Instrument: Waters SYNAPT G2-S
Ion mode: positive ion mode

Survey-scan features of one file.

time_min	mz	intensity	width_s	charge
0.29	170.096	6.3e2	22	-
0.35	299.164	3.8e2	14	-
0.69	162.101	9.8e2	29	-
0.75	245.113	1.0e3	29	-
0.75	173.092	9.9e2	12	-
0.75	118.062	9.0e2	24	-
0.75	217.155	7.5e2	32	-
0.75	219.046	5.3e2	20	-
0.75	241.031	4.7e2	28	-
0.83	142.938	1.1e3	17	-
0.83	244.129	1.1e3	15	-
0.83	228.084	1.0e3	33	-
0.83	152.071	1.0e3	15	-
0.83	200.127	5.6e2	28	-
0.83	188.092	5.3e2	45	-
0.89	261.988	1.2e3	20	-
0.89	235.080	1.2e3	20	-
0.89	190.118	1.1e3	20	-
0.89	213.098	7.9e2	15	-
0.89	146.118	6.2e2	28	-
0.89	253.078	5.4e2	28	-
0.94	230.080	7.7e2	15	-
0.94	186.991	7.4e2	20	-
0.94	173.961	7.4e2	16	-
0.94	172.041	4.8e2	16	-
0.94	155.950	4.6e2	31	-
0.94	199.180	3.4e2	25	-
1.02	158.092	1.1e3	20	-
1.02	124.991	1.1e3	20	-
1.02	163.087	9.9e2	16	-
1.02	172.097	9.8e2	34	-
1.02	194.081	9.5e2	20	-
1.02	363.027	9.3e2	28	-
1.02	194.961	7.6e2	16	-
1.02	240.086	7.1e2	23	-
1.02	184.108	6.6e2	28	-
1.02	193.930	5.1e2	48	-
1.02	230.139	4.5e2	20	-
1.02	140.986	4.3e2	28	-
1.02	183.079	3.4e2	28	-
1.08	230.102	1.2e3	21	-
1.08	168.981	5.9e2	12	-
1.08	121.076	3.9e2	16	-
1.16	269.110	9.1e2	20	-
1.16	184.097	7.9e2	21	-
1.16	227.139	6.9e2	16	-
1.16	209.153	6.4e2	25	-
1.16	267.076	5.2e2	16	-
1.16	142.122	4.1e2	45	-
1.16	247.048	3.8e2	25	-
1.16	148.061	3.4e2	28	-
1.22	167.082	1.0e3	12	-
1.22	253.116	9.9e2	20	-
1.22	366.177	9.0e2	20	-
1.22	269.161	8.4e2	23	-
1.22	224.103	6.8e2	31	-
1.22	222.038	6.6e2	16	-
1.22	293.054	4.2e2	20	-
1.22	213.110	2.4e2	28	-
1.30	237.086	6.5e2	25	-
1.30	223.206	6.0e2	80	-
1.30	164.106	3.9e2	25	-
1.35	217.017	1.3e3	16	-
1.35	143.082	1.2e3	15	-
1.35	226.152	1.1e3	43	-
1.35	185.042	9.6e2	15	-
1.35	143.002	9.0e2	20	-
1.35	176.068	7.5e2	16	-
1.35	136.048	4.2e2	20	-
1.41	126.971	8.0e2	44	-
1.49	119.016	9.9e2	12	-
1.49	167.032	9.4e2	48	-
1.49	195.912	9.0e2	36	-
1.49	413.265	7.0e2	44	-
1.49	186.056	5.8e2	16	-
1.49	359.038	5.0e2	15	-
1.49	236.938	3.9e2	31	-
1.49	139.988	3.2e2	36	-
1.49	151.922	3.1e2	31	-
1.55	141.959	7.4e2	44	-
1.55	159.956	6.8e2	41	-
1.63	254.110	1.0e3	16	-
1.76	124.076	1.0e3	20	-
1.76	215.139	9.7e2	40	-
1.82	126.055	9.9e2	15	-
1.82	158.082	8.0e2	20	-
1.88	159.079	1.3e3	20	-
1.88	134.096	1.1e3	44	-
1.88	297.093	7.4e2	20	-
1.96	128.071	1.2e3	15	-
1.96	236.128	1.2e3	57	-
1.96	141.055	1.1e3	37	-
1.96	133.065	9.0e2	61	-
1.96	264.122	8.6e2	69	-
2.02	253.068	1.2e3	34	-
2.02	267.081	1.1e3	34	-
2.02	208.133	8.5e2	17	-
2.02	216.067	8.1e2	25	-
2.10	303.133	9.3e2	20	-
2.10	246.112	7.7e2	20	-
